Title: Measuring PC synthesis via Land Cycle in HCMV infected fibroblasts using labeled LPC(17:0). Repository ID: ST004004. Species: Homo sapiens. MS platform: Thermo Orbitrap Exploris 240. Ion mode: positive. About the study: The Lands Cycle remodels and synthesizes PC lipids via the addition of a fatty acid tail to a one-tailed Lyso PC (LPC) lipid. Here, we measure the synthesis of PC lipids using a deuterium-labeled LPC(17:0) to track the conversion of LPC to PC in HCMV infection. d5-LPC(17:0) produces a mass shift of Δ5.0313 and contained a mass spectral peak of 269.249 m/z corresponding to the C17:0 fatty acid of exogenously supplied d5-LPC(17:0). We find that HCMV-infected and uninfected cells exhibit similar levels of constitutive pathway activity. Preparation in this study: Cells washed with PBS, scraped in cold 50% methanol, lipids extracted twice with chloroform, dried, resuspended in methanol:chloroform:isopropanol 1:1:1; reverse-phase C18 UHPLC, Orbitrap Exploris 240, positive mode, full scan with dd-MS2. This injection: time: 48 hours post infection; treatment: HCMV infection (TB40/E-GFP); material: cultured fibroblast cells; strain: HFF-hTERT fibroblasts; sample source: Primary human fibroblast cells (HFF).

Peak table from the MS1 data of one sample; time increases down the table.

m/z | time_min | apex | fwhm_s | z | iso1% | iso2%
716.566 | 6.62 | 1.4e5 | 3 | - | - | -
1231.765 | 6.62 | 7.6e4 | 3 | - | - | -
764.522 | 6.62 | 6.8e4 | 4 | - | - | -
738.549 | 6.63 | 2.5e5 | 4 | 1 | 46 | -
1209.782 | 6.63 | 1.2e5 | 4 | 1 | 74 | -
448.269 | 6.63 | 7.2e4 | 29 | - | - | -
773.529 | 6.65 | 3.6e5 | 4 | - | - | -
512.504 | 6.65 | 2.1e5 | 9 | 1 | 44 | -
751.548 | 6.65 | 1.7e5 | 5 | - | - | -
770.493 | 6.65 | 1.7e5 | 24 | 1 | 42 | -
768.574 | 6.65 | 1.3e5 | 3 | - | - | -
795.511 | 6.65 | 1.1e5 | 3 | 1 | 69 | -
266.284 | 6.65 | 8.1e4 | 5 | - | - | -
299.062 | 6.65 | 7.1e4 | 4 | - | - | -
806.589 | 6.66 | 1.6e5 | 6 | - | - | -
864.640 | 6.66 | 1.4e5 | 3 | - | - | -
886.622 | 6.66 | 1.2e5 | 3 | - | - | -
732.554 | 6.66 | 1.1e5 | 11 | - | - | -
789.563 | 6.66 | 8.4e4 | 6 | - | - | -
833.527 | 6.66 | 6.9e4 | 5 | - | - | -
357.013 | 6.68 | 7.2e5 | 5 | 1 | 29 | -
401.075 | 6.68 | 7.1e5 | 4 | 1 | 17 | 15
863.563 | 6.68 | 5.0e5 | 7 | 1 | 61 | 23
907.527 | 6.68 | 4.1e5 | 5 | 1 | 53 | -
324.986 | 6.68 | 3.9e5 | 4 | - | - | -
638.655 | 6.68 | 3.5e5 | 5 | 1 | 46 | -
342.997 | 6.68 | 3.3e5 | 5 | - | - | -
466.140 | 6.68 | 2.8e5 | 5 | - | - | -
489.146 | 6.68 | 2.6e5 | 3 | - | - | -
371.065 | 6.68 | 2.4e5 | 5 | 1 | 38 | -
811.545 | 6.68 | 2.2e5 | 6 | 1 | 46 | -
225.043 | 6.68 | 2.2e5 | 5 | - | - | -
433.082 | 6.68 | 1.9e5 | 4 | - | - | -
624.640 | 6.68 | 1.7e5 | 5 | - | - | -
565.519 | 6.68 | 1.6e5 | 3 | - | - | -
354.373 | 6.68 | 1.4e5 | 3 | - | - | -
325.986 | 6.68 | 1.3e5 | 4 | - | - | -
385.044 | 6.68 | 1.3e5 | 4 | - | - | -
447.099 | 6.68 | 1.2e5 | 4 | - | - | -
223.027 | 6.68 | 1.1e5 | 4 | - | - | -
1257.779 | 6.68 | 1.1e5 | 6 | 1 | 79 | -
227.022 | 6.68 | 1.1e5 | 5 | - | - | -
344.976 | 6.68 | 1.1e5 | 3 | - | - | -
842.573 | 6.68 | 9.8e4 | 7 | 1 | 58 | -
282.279 | 6.68 | 9.5e4 | 4 | - | - | -
753.542 | 6.68 | 8.8e4 | 15 | - | - | -
792.475 | 6.68 | 8.2e4 | 9 | - | - | -
803.598 | 6.68 | 7.6e4 | 16 | - | - | -
363.157 | 6.68 | 7.1e4 | 16 | - | - | -
933.545 | 6.69 | 3.8e5 | 3 | 1 | 52 | -
844.509 | 6.69 | 3.5e5 | 8 | 1 | 43 | -
847.529 | 6.69 | 2.6e5 | 4 | - | - | -
771.513 | 6.69 | 2.4e5 | 5 | 1 | 41 | -
726.504 | 6.69 | 2.2e5 | 22 | 1 | 51 | -
1235.798 | 6.69 | 2.0e5 | 7 | 1 | 65 | -
764.579 | 6.69 | 1.6e5 | 7 | - | - | -
652.537 | 6.69 | 1.4e5 | 3 | - | - | -
461.115 | 6.69 | 1.2e5 | 3 | - | - | -
355.070 | 6.69 | 1.0e5 | 6 | - | - | -
964.684 | 6.69 | 9.2e4 | 5 | - | - | -
281.051 | 6.69 | 5.6e4 | 8 | - | - | -
1062.690 | 6.70 | 6.3e5 | 4 | 1 | 70 | 29
928.589 | 6.70 | 5.4e5 | 5 | 1 | 55 | -
778.537 | 6.70 | 4.0e5 | 14 | - | - | -
729.525 | 6.70 | 3.9e5 | 17 | - | - | -
709.553 | 6.70 | 3.3e5 | 16 | 1 | 46 | -
553.389 | 6.70 | 2.4e5 | 3 | - | - | -
766.558 | 6.70 | 2.1e5 | 5 | - | - | -
651.534 | 6.70 | 1.3e5 | 4 | - | - | -
698.629 | 6.70 | 7.2e4 | 16 | - | - | -
467.262 | 6.70 | 6.3e4 | 10 | - | - | -
632.528 | 6.72 | 5.0e5 | 4 | 1 | 43 | -
823.530 | 6.72 | 3.3e5 | 14 | 1 | 28 | -
604.614 | 6.72 | 1.5e5 | 7 | - | - | -
866.490 | 6.72 | 9.6e4 | 8 | - | - | -
712.527 | 6.72 | 9.0e4 | 9 | - | - | -
826.594 | 6.72 | 6.8e4 | 12 | - | - | -
467.221 | 6.72 | 5.3e4 | 7 | - | - | -
876.639 | 6.73 | 5.3e5 | 3 | 1 | 52 | -
898.622 | 6.73 | 3.9e5 | 5 | - | - | -
988.683 | 6.73 | 3.3e5 | 4 | 1 | 57 | -
721.460 | 6.73 | 3.0e5 | 4 | - | - | -
999.515 | 6.73 | 2.9e5 | 4 | 1 | 47 | -
750.563 | 6.73 | 2.1e5 | 14 | 1 | 72 | -
714.504 | 6.73 | 1.7e5 | 11 | - | - | -
752.579 | 6.73 | 1.0e5 | 6 | - | - | -
425.174 | 6.73 | 8.1e4 | 29 | - | - | -
221.117 | 6.73 | 8.0e4 | 13 | - | - | -
601.523 | 6.74 | 5.0e5 | 8 | - | - | -
737.556 | 6.74 | 4.4e5 | 10 | 1 | 38 | -
697.553 | 6.74 | 3.7e5 | 10 | 1 | 44 | -
748.511 | 6.74 | 3.3e5 | 20 | 1 | 45 | -
573.492 | 6.74 | 3.0e5 | 11 | - | - | -
799.545 | 6.74 | 2.7e5 | 5 | 1 | 44 | -
612.519 | 6.74 | 2.7e5 | 9 | - | - | -
661.527 | 6.74 | 1.6e5 | 4 | - | - | -
371.307 | 6.74 | 1.4e5 | 8 | - | - | -
823.558 | 6.74 | 1.3e5 | 3 | - | - | -
777.563 | 6.74 | 1.2e5 | 4 | - | - | -
775.530 | 6.74 | 1.1e5 | 10 | - | - | -
814.595 | 6.74 | 9.7e4 | 11 | - | - | -
1074.691 | 6.76 | 4.0e5 | 4 | 1 | 61 | -
794.589 | 6.76 | 1.8e5 | 5 | - | - | -
537.403 | 6.76 | 1.6e5 | 9 | - | - | -
676.491 | 6.76 | 1.2e5 | 5 | - | - | -
682.561 | 6.77 | 6.4e5 | 4 | 1 | 44 | -
1052.708 | 6.77 | 5.7e5 | 5 | 1 | 72 | 25
691.575 | 6.77 | 4.5e5 | 8 | 1 | 50 | -
557.452 | 6.77 | 2.6e5 | 10 | - | - | -
829.569 | 6.77 | 2.3e5 | 5 | - | - | -
801.691 | 6.77 | 2.0e5 | 3 | - | - | -
341.305 | 6.77 | 1.6e5 | 4 | - | - | -
663.453 | 6.77 | 1.0e5 | 16 | - | - | -
779.557 | 6.77 | 1.0e5 | 15 | - | - | -
919.526 | 6.78 | 5.5e5 | 5 | 1 | 63 | -
721.585 | 6.78 | 3.1e5 | 7 | 1 | 46 | -
805.556 | 6.78 | 3.0e5 | 11 | - | - | -
520.509 | 6.78 | 2.8e5 | 5 | - | - | -
1283.796 | 6.78 | 2.7e5 | 5 | - | - | -
976.683 | 6.78 | 2.3e5 | 4 | - | - | -
513.415 | 6.78 | 2.0e5 | 8 | - | - | -
564.430 | 6.78 | 1.7e5 | 19 | - | - | -
544.457 | 6.78 | 1.3e5 | 8 | - | - | -
987.514 | 6.78 | 1.0e5 | 8 | - | - | -
551.371 | 6.80 | 4.8e5 | 10 | - | - | -
895.527 | 6.80 | 4.6e5 | 7 | 1 | 49 | -
1261.814 | 6.80 | 4.5e5 | 4 | 1 | 65 | -
726.058 | 6.80 | 4.0e5 | 7 | - | - | -
653.550 | 6.80 | 2.6e5 | 5 | - | - | -
804.514 | 6.80 | 2.3e5 | 10 | - | - | -
761.218 | 6.80 | 1.4e5 | 16 | - | - | -
771.617 | 6.80 | 1.3e5 | 5 | - | - | -
596.566 | 6.80 | 1.1e5 | 4 | - | - | -
722.568 | 6.80 | 1.1e5 | 15 | - | - | -
586.452 | 6.80 | 1.0e5 | 21 | - | - | -
874.624 | 6.80 | 8.5e4 | 6 | - | - | -
844.604 | 6.80 | 8.3e4 | 7 | - | - | -
930.605 | 6.81 | 7.2e5 | 4 | 1 | 61 | -
741.530 | 6.81 | 5.0e5 | 7 | - | - | -
935.560 | 6.81 | 3.5e5 | 6 | 1 | 70 | -
341.268 | 6.81 | 3.3e5 | 11 | - | - | -
788.529 | 6.81 | 1.9e5 | 10 | - | - | -
799.559 | 6.81 | 1.9e5 | 3 | - | - | -
447.347 | 6.81 | 1.8e5 | 19 | - | - | -
952.684 | 6.81 | 1.5e5 | 5 | - | - | -
594.486 | 6.81 | 1.4e5 | 7 | - | - | -
602.526 | 6.81 | 1.1e5 | 7 | - | - | -
792.553 | 6.83 | 6.3e5 | 18 | - | - | -
804.552 | 6.83 | 5.8e5 | 11 | - | - | -
723.049 | 6.83 | 1.4e5 | 4 | - | - | -
792.574 | 6.83 | 1.1e5 | 5 | - | - | -
548.467 | 6.83 | 1.0e5 | 18 | - | - | -
783.515 | 6.84 | 4.9e5 | 7 | - | - | -
776.579 | 6.84 | 3.8e5 | 7 | 1 | 61 | -
702.507 | 6.84 | 3.8e5 | 7 | - | - | -
641.550 | 6.84 | 2.3e5 | 4 | - | - | -
855.513 | 6.84 | 2.1e5 | 9 | - | - | -
743.586 | 6.84 | 1.9e5 | 7 | - | - | -
802.490 | 6.84 | 1.9e5 | 8 | - | - | -
771.549 | 6.84 | 1.4e5 | 7 | - | - | -
802.595 | 6.84 | 1.2e5 | 24 | - | - | -
733.585 | 6.84 | 1.1e5 | 5 | - | - | -
784.508 | 6.85 | 6.3e5 | 16 | 1 | 70 | 35
919.608 | 6.85 | 4.4e5 | 4 | - | - | -
787.526 | 6.85 | 4.4e5 | 8 | - | - | -
738.506 | 6.85 | 3.7e5 | 6 | - | - | -
918.604 | 6.85 | 3.5e5 | 8 | - | - | -
861.530 | 6.85 | 3.1e5 | 6 | 1 | 41 | -
664.527 | 6.85 | 2.7e5 | 14 | 1 | 44 | -
774.527 | 6.85 | 2.6e5 | 30 | - | - | -
806.491 | 6.85 | 2.4e5 | 17 | - | - | -
764.533 | 6.85 | 1.9e5 | 11 | - | - | -
924.564 | 6.85 | 1.7e5 | 3 | - | - | -
616.462 | 6.85 | 1.5e5 | 13 | - | - | -
504.404 | 6.85 | 1.5e5 | 9 | - | - | -
772.643 | 6.85 | 1.5e5 | 4 | - | - | -
750.505 | 6.85 | 1.4e5 | 16 | - | - | -
870.478 | 6.85 | 1.3e5 | 5 | - | - | -
923.500 | 6.85 | 9.5e4 | 6 | - | - | -
724.488 | 6.87 | 1.5e5 | 7 | - | - | -
510.488 | 6.88 | 3.5e5 | 2 | - | - | -
830.529 | 6.88 | 2.1e5 | 5 | - | - | -
808.508 | 6.88 | 1.4e5 | 14 | - | - | -
878.654 | 6.89 | 3.1e5 | 4 | - | - | -
1249.814 | 6.89 | 2.7e5 | 4 | 1 | 62 | -
651.567 | 6.89 | 2.3e5 | 10 | 1 | 54 | -
900.637 | 6.89 | 2.3e5 | 4 | - | - | -
808.547 | 6.89 | 1.8e5 | 8 | - | - | -
532.470 | 6.89 | 1.7e5 | 3 | - | - | -
838.548 | 6.89 | 1.6e5 | 7 | - | - | -
785.529 | 6.91 | 5.9e5 | 5 | 1 | 30 | -
856.589 | 6.91 | 1.5e5 | 5 | - | - | -
832.506 | 6.91 | 1.5e5 | 12 | - | - | -
998.287 | 6.91 | 1.4e5 | 3 | - | - | -
807.494 | 6.91 | 1.0e5 | 6 | - | - | -
877.578 | 6.92 | 5.9e5 | 6 | 1 | 43 | 17
1054.724 | 6.92 | 5.4e5 | 3 | 1 | 41 | -
780.574 | 6.92 | 3.9e5 | 4 | - | - | -
1076.706 | 6.92 | 3.7e5 | 4 | 1 | 56 | -
1159.929 | 6.92 | 2.7e5 | 3 | - | - | -
569.477 | 6.92 | 2.5e5 | 5 | - | - | -
921.542 | 6.92 | 2.4e5 | 7 | 1 | 60 | -
763.547 | 6.92 | 1.8e5 | 4 | - | - | -
825.545 | 6.92 | 1.7e5 | 17 | - | - | -
810.600 | 6.92 | 1.6e5 | 7 | - | - | -
861.545 | 6.92 | 1.4e5 | 7 | - | - | -
748.584 | 6.92 | 1.3e5 | 8 | - | - | -
636.640 | 6.92 | 1.1e5 | 4 | - | - | -
724.572 | 6.93 | 5.6e5 | 14 | - | - | -
858.524 | 6.93 | 3.9e5 | 15 | 1 | 62 | -
613.514 | 6.93 | 2.7e5 | 7 | 1 | 50 | -
796.507 | 6.93 | 1.9e5 | 8 | 1 | 42 | 65
819.585 | 6.93 | 1.8e5 | 4 | - | - | -
442.228 | 6.93 | 1.6e5 | 44 | - | - | -
812.587 | 6.93 | 1.3e5 | 3 | - | - | -
471.214 | 6.93 | 1.0e5 | 14 | - | - | -
668.582 | 6.95 | 3.8e5 | 8 | 1 | 49 | -
702.587 | 6.95 | 2.2e5 | 4 | - | - | -
752.575 | 6.95 | 2.1e5 | 4 | - | - | -
766.595 | 6.95 | 1.7e5 | 11 | - | - | -
714.506 | 6.95 | 1.6e5 | 7 | - | - | -
840.610 | 6.95 | 1.3e5 | 10 | - | - | -
833.510 | 6.95 | 1.2e5 | 7 | - | - | -
802.595 | 6.95 | 1.0e5 | 3 | - | - | -
385.346 | 6.96 | 4.8e5 | 3 | 1 | 30 | -
810.525 | 6.96 | 4.4e5 | 19 | 1 | 52 | -
691.510 | 6.96 | 4.3e5 | 10 | - | - | -
782.558 | 6.96 | 4.3e5 | 10 | - | - | -
449.396 | 6.96 | 3.7e5 | 3 | - | - | -
734.569 | 6.96 | 3.2e5 | 6 | - | - | -
712.488 | 6.96 | 3.2e5 | 7 | 1 | 50 | -
453.394 | 6.96 | 2.8e5 | 7 | - | - | -
751.571 | 6.96 | 2.3e5 | 7 | - | - | -
427.415 | 6.96 | 2.2e5 | 4 | - | - | -
770.558 | 6.96 | 2.1e5 | 10 | - | - | -
912.637 | 6.98 | 2.1e5 | 5 | - | - | -
846.523 | 6.98 | 1.7e5 | 18 | - | - | -
764.578 | 6.98 | 1.4e5 | 7 | - | - | -
965.615 | 6.98 | 1.3e5 | 5 | - | - | -
1440.893 | 6.98 | 1.3e5 | 3 | - | - | -
427.173 | 6.98 | 1.2e5 | 9 | - | - | -
536.165 | 6.98 | 1.1e5 | 5 | - | - | -
736.584 | 6.99 | 6.8e5 | 10 | - | - | -
693.613 | 6.99 | 4.3e5 | 6 | - | - | -
820.507 | 6.99 | 3.8e5 | 11 | - | - | -
843.584 | 6.99 | 3.4e5 | 7 | - | - | -
803.538 | 6.99 | 2.2e5 | 8 | - | - | -
668.618 | 6.99 | 1.8e5 | 10 | - | - | -
419.262 | 6.99 | 1.4e5 | 38 | - | - | -
790.535 | 6.99 | 1.4e5 | 6 | - | - | -
767.598 | 6.99 | 1.3e5 | 7 | - | - | -
849.542 | 6.99 | 1.3e5 | 7 | - | - | -
530.420 | 7.00 | 2.7e5 | 10 | 1 | 35 | -
1066.724 | 7.00 | 2.5e5 | 4 | - | - | -
691.546 | 7.00 | 1.8e5 | 9 | - | - | -
927.532 | 7.00 | 1.4e5 | 4 | - | - | -
520.436 | 7.00 | 1.1e5 | 11 | - | - | -
662.500 | 7.02 | 3.6e5 | 6 | 1 | 48 | -
776.521 | 7.02 | 3.6e5 | 9 | 1 | 55 | -
990.699 | 7.02 | 3.5e5 | 4 | - | - | -
627.534 | 7.02 | 2.6e5 | 6 | - | - | -
818.530 | 7.02 | 2.3e5 | 7 | - | - | -
795.559 | 7.02 | 2.0e5 | 5 | - | - | -
1488.891 | 7.03 | 6.2e5 | 4 | 1 | 65 | -
677.582 | 7.03 | 5.5e5 | 7 | 1 | 60 | -
1483.936 | 7.03 | 4.6e5 | 5 | 1 | 95 | -
558.485 | 7.03 | 4.6e5 | 3 | - | - | -
1194.816 | 7.03 | 4.4e5 | 5 | 1 | 76 | 38
909.542 | 7.03 | 4.1e5 | 6 | 1 | 52 | -
821.510 | 7.03 | 2.7e5 | 9 | - | - | -
833.240 | 7.03 | 1.9e5 | 8 | - | - | -
844.588 | 7.03 | 1.6e5 | 7 | - | - | -
803.556 | 7.04 | 4.1e5 | 11 | - | - | -
534.524 | 7.04 | 3.8e5 | 5 | - | - | -
404.207 | 7.04 | 3.1e5 | 9 | - | - | -
813.574 | 7.04 | 2.9e5 | 4 | - | - | -
746.511 | 7.04 | 2.7e5 | 4 | - | - | -
823.600 | 7.04 | 2.0e5 | 6 | - | - | -
793.574 | 7.04 | 2.0e5 | 6 | - | - | -
400.181 | 7.04 | 1.5e5 | 85 | - | - | -
813.545 | 7.06 | 6.4e5 | 6 | - | - | -
800.543 | 7.06 | 6.3e5 | 7 | 1 | 65 | -
826.558 | 7.06 | 5.5e5 | 7 | 1 | 72 | -
762.587 | 7.06 | 4.8e5 | 10 | - | - | -
1259.796 | 7.06 | 4.4e5 | 4 | 1 | 70 | -
751.590 | 7.06 | 3.5e5 | 14 | - | - | -
596.566 | 7.06 | 3.3e5 | 5 | - | - | -
767.558 | 7.06 | 3.1e5 | 6 | - | - | -
1309.836 | 7.06 | 2.6e5 | 4 | - | - | -
526.316 | 7.06 | 2.6e5 | 15 | - | - | -
759.562 | 7.06 | 2.4e5 | 7 | - | - | -
796.548 | 7.06 | 2.2e5 | 6 | - | - | -
462.266 | 7.06 | 2.1e5 | 7 | - | - | -
774.600 | 7.06 | 2.0e5 | 15 | - | - | -
831.586 | 7.06 | 2.0e5 | 5 | - | - | -
464.264 | 7.06 | 1.8e5 | 15 | - | - | -
694.617 | 7.06 | 1.8e5 | 10 | - | - | -
688.527 | 7.06 | 1.8e5 | 9 | - | - | -
780.567 | 7.06 | 1.5e5 | 5 | - | - | -
341.305 | 7.06 | 1.4e5 | 4 | - | - | -
1331.816 | 7.06 | 1.4e5 | 7 | - | - | -
251.164 | 7.06 | 1.3e5 | 26 | - | - | -
793.613 | 7.06 | 1.3e5 | 6 | - | - | -
579.534 | 7.06 | 1.1e5 | 4 | - | - | -
786.503 | 7.07 | 6.5e5 | 6 | 1 | 48 | -
497.358 | 7.07 | 6.5e5 | 6 | 1 | 39 | -
865.701 | 7.07 | 5.5e5 | 4 | - | - | -
655.565 | 7.07 | 5.2e5 | 4 | 1 | 46 | -
824.542 | 7.07 | 4.3e5 | 7 | - | - | -
748.511 | 7.07 | 3.5e5 | 6 | - | - | -
466.258 | 7.07 | 3.3e5 | 6 | - | - | -
790.594 | 7.07 | 2.7e5 | 7 | - | - | -
937.576 | 7.07 | 2.4e5 | 7 | 1 | 69 | -
805.574 | 7.07 | 2.4e5 | 11 | - | - | -
821.694 | 7.07 | 2.4e5 | 3 | - | - | -
492.426 | 7.07 | 2.2e5 | 15 | - | - | -
422.217 | 7.07 | 1.9e5 | 10 | - | - | -
489.415 | 7.07 | 1.9e5 | 11 | - | - | -
531.462 | 7.07 | 1.8e5 | 8 | - | - | -
729.578 | 7.07 | 1.5e5 | 10 | - | - | -
811.598 | 7.08 | 6.8e5 | 25 | 1 | 62 | -
762.601 | 7.08 | 5.3e5 | 5 | - | - | -
496.361 | 7.08 | 3.7e5 | 4 | - | - | -
489.225 | 7.08 | 3.3e5 | 113 | - | - | -
377.215 | 7.08 | 3.1e5 | 10 | - | - | -
915.594 | 7.08 | 3.1e5 | 5 | - | - | -
512.503 | 7.08 | 2.9e5 | 4 | - | - | -
824.579 | 7.08 | 2.8e5 | 4 | - | - | -
864.704 | 7.08 | 2.6e5 | 4 | - | - | -
830.568 | 7.08 | 2.5e5 | 12 | - | - | -
511.374 | 7.08 | 2.5e5 | 4 | - | - | -
856.584 | 7.08 | 2.2e5 | 12 | - | - | -
517.446 | 7.08 | 2.2e5 | 15 | - | - | -
719.627 | 7.08 | 2.1e5 | 5 | - | - | -
624.135 | 7.08 | 1.1e5 | 11 | - | - | -
774.503 | 7.10 | 4.8e5 | 6 | 1 | 65 | -
702.506 | 7.10 | 4.5e5 | 5 | - | - | -
972.733 | 7.10 | 4.0e5 | 2 | - | - | -
816.506 | 7.10 | 3.9e5 | 6 | - | - | -
1280.856 | 7.10 | 3.5e5 | 4 | 1 | 66 | -
678.543 | 7.10 | 3.3e5 | 12 | - | - | -
792.610 | 7.10 | 3.2e5 | 12 | - | - | -
279.159 | 7.10 | 1.7e5 | 17 | - | - | -
738.542 | 7.10 | 1.7e5 | 7 | - | - | -
891.678 | 7.10 | 1.7e5 | 4 | - | - | -
822.564 | 7.10 | 1.6e5 | 6 | - | - | -
819.588 | 7.10 | 1.6e5 | 8 | - | - | -
402.208 | 7.10 | 1.5e5 | 7 | - | - | -
676.526 | 7.10 | 1.5e5 | 11 | - | - | -
560.479 | 7.10 | 1.5e5 | 10 | - | - | -
762.541 | 7.10 | 1.4e5 | 11 | - | - | -
801.578 | 7.10 | 1.2e5 | 5 | - | - | -
228.966 | 7.10 | 1.1e5 | 10 | - | - | -
339.345 | 7.10 | 9.5e4 | 6 | - | - | -
554.514 | 7.11 | 4.7e5 | 3 | - | - | -
576.496 | 7.11 | 4.0e5 | 3 | - | - | -
632.418 | 7.11 | 3.1e5 | 3 | - | - | -
738.503 | 7.12 | 5.5e5 | 9 | - | - | -
903.594 | 7.12 | 4.0e5 | 6 | 1 | 61 | -
807.558 | 7.12 | 3.1e5 | 9 | - | - | -
784.485 | 7.12 | 2.6e5 | 5 | - | - | -
747.053 | 7.12 | 2.4e5 | 3 | - | - | -
762.503 | 7.14 | 6.9e5 | 5 | 1 | 45 | -
794.589 | 7.14 | 4.1e5 | 3 | - | - | -
524.503 | 7.14 | 3.6e5 | 4 | 1 | 47 | -
546.485 | 7.14 | 2.9e5 | 3 | - | - | -
766.474 | 7.14 | 2.7e5 | 6 | - | - | -
800.579 | 7.14 | 2.2e5 | 6 | - | - | -
825.542 | 7.14 | 1.5e5 | 7 | - | - | -
925.576 | 7.15 | 7.0e5 | 5 | 1 | 63 | -
631.565 | 7.15 | 5.5e5 | 8 | - | - | -
891.594 | 7.15 | 4.8e5 | 6 | - | - | -
799.545 | 7.15 | 3.5e5 | 5 | - | - | -
814.603 | 7.15 | 2.2e5 | 5 | 1 | 78 | -
777.562 | 7.15 | 2.0e5 | 4 | - | - | -
812.493 | 7.15 | 2.0e5 | 7 | - | - | -
528.410 | 7.15 | 1.3e5 | 29 | - | - | -
935.558 | 7.16 | 2.4e5 | 5 | - | - | -
860.539 | 7.16 | 2.2e5 | 19 | - | - | -
1069.743 | 7.16 | 8.5e4 | 3 | - | - | -
828.550 | 7.18 | 4.1e5 | 7 | 1 | 74 | -
1357.833 | 7.18 | 3.9e5 | 4 | 1 | 70 | -
1335.850 | 7.18 | 3.7e5 | 3 | 1 | 64 | -
839.512 | 7.18 | 3.4e5 | 10 | - | - | -
797.577 | 7.18 | 2.7e5 | 10 | - | - | -
812.519 | 7.19 | 7.3e5 | 5 | 1 | 62 | -
816.550 | 7.19 | 4.9e5 | 7 | 1 | 56 | -
394.347 | 7.19 | 3.4e5 | 10 | - | - | -
843.629 | 7.19 | 3.1e5 | 6 | - | - | -
710.511 | 7.19 | 2.5e5 | 5 | - | - | -
797.529 | 7.19 | 2.5e5 | 10 | - | - | -
822.586 | 7.19 | 2.2e5 | 8 | - | - | -
381.167 | 7.19 | 2.2e5 | 18 | - | - | -
834.502 | 7.19 | 1.3e5 | 3 | - | - | -
672.604 | 7.19 | 1.1e5 | 6 | - | - | -
788.603 | 7.21 | 6.1e5 | 12 | 1 | 44 | -
743.606 | 7.21 | 5.9e5 | 8 | - | - | -
709.553 | 7.21 | 5.4e5 | 7 | - | - | -
509.504 | 7.21 | 3.5e5 | 6 | - | - | -
802.558 | 7.21 | 3.4e5 | 18 | - | - | -
